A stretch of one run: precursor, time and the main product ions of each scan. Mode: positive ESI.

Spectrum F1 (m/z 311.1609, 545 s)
BIG PEAKS (>30%): 240.0971 255.9998
MID-SIZE PEAKS (5-30%): 86.0940 95.0875 130.0461 162.8976 174.9826 181.0280 184.0720 185.9415 237.9913 240.0630 241.0864 245.9019 247.9651 267.2700 268.0062 280.0008 288.3531 291.1953 298.1573 299.6779

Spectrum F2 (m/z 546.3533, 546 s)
BIG PEAKS (>30%): 146.9810 546.3551
MID-SIZE PEAKS (5-30%): 85.0984 164.8560 184.0727 240.0965 295.0834 341.3044 342.3075 411.0229 487.2727 488.2816 528.0003 529.3730 543.8434 544.3457
SMALL PEAKS (<5%): 164.9909 259.0445 312.0419 385.1839 501.7475 542.8846

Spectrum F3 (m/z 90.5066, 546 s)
BIG PEAKS (>30%): 77.9986 87.0022 88.0022
MID-SIZE PEAKS (5-30%): 88.0221

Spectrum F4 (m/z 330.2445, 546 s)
BIG PEAKS (>30%): 240.0963 330.2446
MID-SIZE PEAKS (5-30%): 88.0341 95.0859 181.0119 196.9316 198.8685 215.0156 226.2540 256.8568 270.0144 272.1768 281.0261 283.0863 284.2419 289.1555 290.1482 300.1599 305.1549 311.2866 313.2231 328.6967

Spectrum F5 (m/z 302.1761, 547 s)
BIG PEAKS (>30%): 86.0855 113.0593 124.9978 131.0005 154.9446 162.9464 214.0932 218.8616 234.9540 240.0948 241.9634 254.8820 268.1784 271.1330 273.1133 276.9444 281.8984 283.1370 291.1730 292.1648 297.0268 299.6792

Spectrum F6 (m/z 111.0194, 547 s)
BIG PEAKS (>30%): 87.0027 88.0047 96.0100 97.0097 99.0123 100.0122 109.0171
MID-SIZE PEAKS (5-30%): 77.9980 78.9955 82.9936 89.0005 91.0065 92.0048 92.9016 92.9991 97.1319 98.0029 100.0328 101.0034 102.9540 106.0116

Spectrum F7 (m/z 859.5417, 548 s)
BIG PEAKS (>30%): 859.5392
MID-SIZE PEAKS (5-30%): 184.0731 773.4233 855.5908
SMALL PEAKS (<5%): 143.0933 167.1815 207.9952 227.1297 269.2245 283.0113 286.2483 291.2330 299.9431 435.2440 535.4793 599.5028 601.5202 604.5335 792.9128 850.6566 854.6164 856.5967

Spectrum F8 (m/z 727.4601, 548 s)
BIG PEAKS (>30%): 727.4617
MID-SIZE PEAKS (5-30%): 184.0718 641.3547
SMALL PEAKS (<5%): 186.0884 199.0954 200.1006 257.1417 291.2264 292.2347 376.2033 378.2977 526.2908 566.3400 579.1534 647.4387 666.4828 667.4271 723.5094 724.4026 724.5226 725.4258 725.5627

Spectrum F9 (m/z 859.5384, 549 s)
BIG PEAKS (>30%): 859.5424
SMALL PEAKS (<5%): 89.0554 102.9159 133.0870 177.1121 184.0708 215.0854 341.3053 481.3800 556.4395 599.4999 600.5117 601.5099 675.5244 706.0333 773.4282 776.5052 850.4492 855.5891 856.4988 856.6046 857.6235

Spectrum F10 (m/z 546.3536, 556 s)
BIG PEAKS (>30%): 487.2791 546.3544
MID-SIZE PEAKS (5-30%): 89.0605 104.1046 133.0844 146.9813 165.0878 184.0719 291.2283 341.3012 461.2576 488.2844 529.3667 530.3660 543.3466 543.8528
SMALL PEAKS (<5%): 136.9306 177.1100 344.7316 491.7909 525.3600 544.3369

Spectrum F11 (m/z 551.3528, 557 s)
BIG PEAKS (>30%): 551.3555
MID-SIZE PEAKS (5-30%): 184.0723 341.3071 461.2688 462.2669 548.2936 549.2990
SMALL PEAKS (<5%): 145.8571 207.9997 308.0822 310.1030 329.3981 339.2890 382.3150 443.2518 453.9253 465.1875 489.2958 528.4915 540.0008 543.3399 548.3536

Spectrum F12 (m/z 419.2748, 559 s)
BIG PEAKS (>30%): 419.2736
MID-SIZE PEAKS (5-30%): 83.0861 148.1101 165.1615 184.0703 185.0717 273.2215 294.9124 305.1085 305.8834 314.2457 336.1681 354.6545 371.7642 380.2546 380.7773 395.9118 399.2578 400.2729 401.2848 413.0289 416.7715

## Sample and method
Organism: Mus musculus
Instrument: maXis
Title: CalTech murine model autism study
Repository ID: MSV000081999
